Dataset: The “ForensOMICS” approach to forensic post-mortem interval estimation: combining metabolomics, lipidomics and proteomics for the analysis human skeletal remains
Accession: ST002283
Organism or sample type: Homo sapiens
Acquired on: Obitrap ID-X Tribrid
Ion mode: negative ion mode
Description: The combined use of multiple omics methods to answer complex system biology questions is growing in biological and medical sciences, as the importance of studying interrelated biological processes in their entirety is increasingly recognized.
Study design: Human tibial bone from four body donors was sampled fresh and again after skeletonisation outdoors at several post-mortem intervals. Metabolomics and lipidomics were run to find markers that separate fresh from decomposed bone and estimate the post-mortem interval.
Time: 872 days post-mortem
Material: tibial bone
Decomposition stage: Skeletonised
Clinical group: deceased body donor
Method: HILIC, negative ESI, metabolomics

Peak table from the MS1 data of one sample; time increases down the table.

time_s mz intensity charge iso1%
360 577.481 1.1e5 - -
360 509.350 1.1e5 - -
360 747.562 5.1e4 1 49
360 607.528 1.6e5 1 47
360 452.921 1.4e5 - -
360 714.276 7.0e4 1 47
361 600.299 1.4e5 1 40
361 617.289 1.1e5 1 36
361 582.878 8.0e4 - -
361 590.270 6.7e4 - -
361 442.892 5.3e4 - -
362 759.565 5.8e4 1 59
362 719.502 5.2e4 - -
362 507.440 1.1e5 1 40
362 592.268 6.4e4 1 42
363 722.591 1.4e5 - -
363 514.891 1.2e5 - -
363 611.466 1.0e5 1 46
363 712.562 1.0e5 1 55
363 622.514 5.7e4 1 50
363 739.582 7.4e4 1 54
364 831.546 9.5e4 1 52
364 656.524 6.1e4 1 68
365 1068.664 1.5e5 1 63
365 615.493 1.3e5 1 45
365 865.728 7.9e4 - -
366 598.503 2.5e5 1 50
366 669.430 5.6e4 - -
366 579.461 2.5e5 1 42
366 588.474 1.5e5 1 46
366 601.443 7.5e4 - -
367 979.814 6.9e4 1 67
367 922.607 1.8e5 1 55
367 552.461 8.4e4 - -
367 713.482 4.9e4 - -
368 941.201 1.2e5 1 88
368 362.939 6.2e4 - -
369 968.220 1.6e5 1 86
369 621.482 1.5e5 1 44
369 738.505 1.2e5 1 44
369 545.455 7.5e4 1 49
369 1065.207 6.0e4 1 88
369 604.493 2.8e5 1 26
369 594.464 1.9e5 - -
369 718.469 9.6e4 1 46
369 596.461 6.4e4 1 39
370 559.344 1.8e5 - -
370 772.374 1.2e5 - -
370 466.301 1.0e5 - -
371 631.539 7.8e4 1 46
371 650.865 5.0e4 - -
373 439.282 7.1e4 1 34
373 440.887 5.5e4 - -
373 706.597 2.4e5 1 49
373 540.461 1.5e5 1 42
373 446.904 1.2e5 1 10
373 581.512 1.0e5 1 41
373 530.432 8.3e4 1 43
373 482.331 7.8e4 - -
373 726.384 7.7e4 - -
373 698.567 6.5e4 1 46
373 648.529 6.0e4 1 52
373 508.874 5.6e4 - -
373 654.438 5.5e4 1 46
374 696.567 2.0e5 - -
374 607.528 1.7e5 1 45
374 723.587 1.4e5 1 41
374 820.574 6.8e4 1 76
374 720.408 4.6e4 - -
375 508.348 3.1e5 - -
375 825.402 4.9e4 1 53
376 963.783 8.8e4 1 69
377 627.458 2.6e5 1 39
377 891.741 2.1e5 1 70
377 1005.830 1.6e5 1 70
377 521.455 8.4e4 1 42
377 745.520 7.1e4 - -
377 1119.948 5.8e4 1 59
377 570.471 5.1e4 1 56
377 481.329 2.1e5 - -
377 378.916 1.6e5 - -
377 695.445 1.5e5 1 42
377 595.448 1.3e5 1 41
377 697.571 1.1e5 - -
377 858.607 8.7e4 1 78
377 560.347 7.3e4 - -
377 735.563 7.1e4 1 44
377 757.415 5.5e4 1 58
377 650.367 5.3e4 1 54
377 694.596 5.1e4 1 70
378 483.326 9.0e4 1 37
378 689.428 7.7e4 1 54
380 656.524 6.2e4 1 40
380 866.732 6.1e4 1 45
380 649.371 4.9e4 - -
381 580.464 1.3e5 - -
381 601.443 8.9e4 - -
381 594.464 6.6e4 1 40
381 980.818 6.6e4 1 60
381 896.584 1.3e5 1 59
381 873.666 1.0e5 1 58
382 974.599 3.2e5 1 50
382 566.477 1.1e5 1 34
382 556.448 4.5e4 - -
383 1042.586 9.7e4 1 63
383 865.728 9.5e4 - -
383 979.814 7.9e4 - -
383 860.606 7.6e4 1 64
383 586.459 4.7e4 - -
383 579.461 3.2e5 - -
383 596.487 1.1e5 1 38
384 511.174 7.0e4 - -
384 579.497 4.7e4 - -
384 889.710 9.4e4 - -
384 1081.482 6.1e4 - -
384 718.506 5.4e4 - -
385 951.524 3.0e5 - -
385 616.350 2.8e5 1 46
385 869.684 9.4e4 1 69
385 1020.514 5.9e4 - -
385 586.503 5.7e4 1 32
385 868.518 5.3e4 - -
385 875.508 4.7e4 - -
385 874.512 4.5e4 - -
386 861.542 1.5e5 - -
386 657.555 1.5e5 1 46
386 692.581 7.0e4 1 47
387 764.553 1.9e5 - -
387 741.820 1.6e5 - -
387 753.373 1.6e5 - -
387 704.581 1.3e5 1 53
387 806.525 1.0e5 - -
387 742.812 7.5e4 - -
387 754.388 7.4e4 - -
387 889.493 6.4e4 1 68
387 600.373 5.9e4 - -
387 863.544 4.8e4 1 42
387 747.324 4.6e4 - -
387 808.522 4.5e4 - -
387 799.527 3.3e5 1 49
387 739.534 2.0e5 1 46
387 765.571 9.0e4 1 55
388 867.513 9.2e4 - -
388 439.352 5.3e4 - -
388 747.643 2.6e5 1 36
388 738.539 2.2e5 - -
388 805.521 2.2e5 - -
388 873.508 1.2e5 - -
388 832.538 9.6e4 1 40
388 747.665 9.4e4 - -
388 862.545 9.3e4 - -
388 831.524 6.3e4 - -
388 747.796 4.8e4 - -
388 1079.837 4.7e4 - -
389 607.528 2.2e5 1 40
389 952.527 1.6e5 1 33
389 581.513 1.1e5 1 44
389 547.471 1.1e5 1 50
389 807.520 9.1e4 - -
389 929.529 7.8e4 1 56
389 801.530 4.8e4 - -
389 900.525 4.7e4 1 51
389 583.470 1.4e5 1 47
389 580.493 5.8e4 - -
390 945.507 2.1e5 1 57
390 1013.494 1.2e5 1 72
390 616.513 7.6e4 1 58
391 1175.770 3.3e5 1 81
391 1019.511 1.2e5 - -
391 941.495 5.4e4 - -
391 722.591 4.7e4 - -
391 535.384 4.4e4 1 39
391 1087.499 5.5e4 1 62
392 659.511 1.2e5 1 35
392 847.699 7.7e4 - -
392 1007.834 6.7e4 - -
393 760.555 9.2e4 1 52
393 859.610 5.3e4 - -
393 964.786 6.8e4 - -
393 726.384 6.7e4 - -
394 576.469 1.6e5 - -
394 592.492 1.0e5 1 38
394 582.468 8.4e4 - -
394 517.298 5.6e4 - -
394 609.486 1.0e5 1 46
394 412.121 4.9e4 - -
395 605.335 5.0e4 - -
396 559.345 1.6e5 - -
396 841.566 9.7e4 1 53
396 741.598 1.9e5 1 47
396 838.583 9.6e4 1 62
396 792.595 5.0e4 1 52
397 439.282 8.3e4 1 32
397 623.450 8.2e4 1 37
397 466.301 7.7e4 - -
397 772.374 9.2e4 1 62
398 384.933 1.4e5 - -
398 446.904 1.3e5 - -
398 514.891 1.0e5 - -
398 445.258 8.1e4 1 33
